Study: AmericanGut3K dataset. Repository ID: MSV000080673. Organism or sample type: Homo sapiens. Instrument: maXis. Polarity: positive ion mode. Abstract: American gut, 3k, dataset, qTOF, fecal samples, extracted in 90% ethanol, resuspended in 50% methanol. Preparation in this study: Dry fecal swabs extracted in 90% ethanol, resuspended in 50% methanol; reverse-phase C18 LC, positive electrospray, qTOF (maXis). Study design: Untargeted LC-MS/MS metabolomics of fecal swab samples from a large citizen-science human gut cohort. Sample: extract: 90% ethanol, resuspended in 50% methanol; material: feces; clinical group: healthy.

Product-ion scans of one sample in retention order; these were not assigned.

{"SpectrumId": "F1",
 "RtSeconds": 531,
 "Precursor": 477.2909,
 "masses": [85.0991,98.9831,99.9896,121.0123,227.2068,253.0449,267.1753,268.1743,283.2736,293.2172,307.1078,309.1044,311.2902,339.2277,365.1581,421.1771,421.2276,435.3629,436.3598,461.2647,475.3312],
 "heights": [2,100,2,2,3,6,7,2,2,2,3,5,3,2,12,3,9,17,7,2,3]}

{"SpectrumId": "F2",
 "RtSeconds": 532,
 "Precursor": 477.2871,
 "masses": [80.9728,98.9827,99.0142,99.1144,99.9887,116.9921,187.8704,254.0440,267.1722,268.1754,307.1106,309.1171,310.1039,327.1099,359.1677,365.1634,421.2365,435.3581,457.2509],
 "heights": [3,100,3,3,3,4,3,3,18,3,5,3,4,2,3,2,3,13,2]}

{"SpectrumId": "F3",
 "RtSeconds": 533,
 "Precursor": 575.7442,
 "masses": [81.0280,99.0795,108.0848,117.0919,118.0912,141.8228,175.1315,186.1256,204.1527,205.1616,215.1465,233.1759,244.1337,302.1997,331.2255,332.2410,349.2645,435.3106,446.4369,563.3710,573.4711,573.9462],
 "heights": [16,19,11,100,22,11,34,20,15,12,28,27,10,18,16,12,12,11,10,12,14,11]}

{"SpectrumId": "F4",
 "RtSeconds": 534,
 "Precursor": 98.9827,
 "masses": [78.9962,93.0035,98.9831],
 "heights": [5,7,100]}

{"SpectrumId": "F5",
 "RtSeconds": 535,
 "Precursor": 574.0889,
 "masses": [81.0297,81.0670,117.0901,118.0947,146.1105,175.1328,186.1251,197.1145,204.1557,215.1385,233.1732,244.1623,273.1909,279.2022,282.2785,291.2106,313.2045,352.2545,389.2604,407.3036,429.2578,457.7287],
 "heights": [29,14,100,15,12,90,30,20,27,12,78,25,14,16,10,13,12,11,18,15,19,10]}

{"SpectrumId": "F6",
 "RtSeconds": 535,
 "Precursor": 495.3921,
 "masses": [95.0864,98.9835,115.9626,116.9893,131.0831,133.1005,147.0956,203.1217,212.2395,214.2559,228.2164,267.1769,268.1764,268.2634,270.2850,283.2678,348.1145,423.2848,435.3513,436.3689,465.3778,493.5514],
 "heights": [20,100,9,7,7,9,9,8,7,11,11,14,8,7,7,7,8,9,38,19,8,18]}

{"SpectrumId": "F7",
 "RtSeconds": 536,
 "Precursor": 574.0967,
 "masses": [81.0283,87.0420,99.0779,117.0892,118.0917,157.1023,175.1344,186.1252,187.1356,204.1538,215.1459,216.1494,233.1765,235.1675,244.1620,273.1756,291.2267,311.2977,313.1948,371.2510,389.2526,429.2779],
 "heights": [17,14,22,100,13,12,62,37,10,11,15,14,23,8,21,10,17,12,11,11,12,12]}

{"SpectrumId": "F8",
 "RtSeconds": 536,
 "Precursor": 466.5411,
 "masses": [121.1013,180.1839,226.0466,270.3174,330.2787,349.1786,384.7491,421.3529,434.3806,456.1968],
 "heights": [53,82,50,58,61,68,100,53,74,58]}

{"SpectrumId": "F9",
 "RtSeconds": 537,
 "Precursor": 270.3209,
 "masses": [99.1109,148.0865,156.0099,171.0814,177.1678,227.0714,253.2200,270.3170],
 "heights": [6,5,6,3,5,5,5,100]}

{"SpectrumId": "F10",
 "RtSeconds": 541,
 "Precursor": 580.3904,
 "masses": [101.0561,117.0881,175.1349,194.1244,205.7917,227.2014,247.8260,272.1773,274.6939,281.2948,282.2825,296.2693,324.2916,405.7986,409.0570,409.2820,487.3349,559.4846,563.5620,577.5242,578.4312,580.3864],
 "heights": [12,22,17,13,12,20,11,11,12,15,36,13,20,12,12,11,14,20,13,13,16,100]}

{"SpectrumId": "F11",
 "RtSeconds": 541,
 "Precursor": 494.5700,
 "masses": [87.0407,95.0841,98.9822,99.0822,116.9920,150.1078,175.1413,267.1720,270.3172,283.1798,364.9300,435.3564,436.3617,437.3669,449.1950,453.3229,457.3405,459.8027,475.4280,491.3021,492.5554,494.5638],
 "heights": [3,4,41,3,9,3,5,5,3,3,3,14,3,3,3,4,4,3,3,3,5,100]}

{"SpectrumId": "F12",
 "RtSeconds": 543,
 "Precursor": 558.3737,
 "masses": [83.0839,87.0442,124.0832,164.8365,166.1015,177.1118,190.9039,221.1243,255.2325,265.2685,283.2672,293.2437,307.3212,397.1806,448.2750,503.3297,504.3260,515.3184,531.8816,547.3895,556.4008,558.3766],
 "heights": [18,47,35,17,24,18,16,18,37,19,26,17,16,17,17,43,20,28,21,17,22,100]}
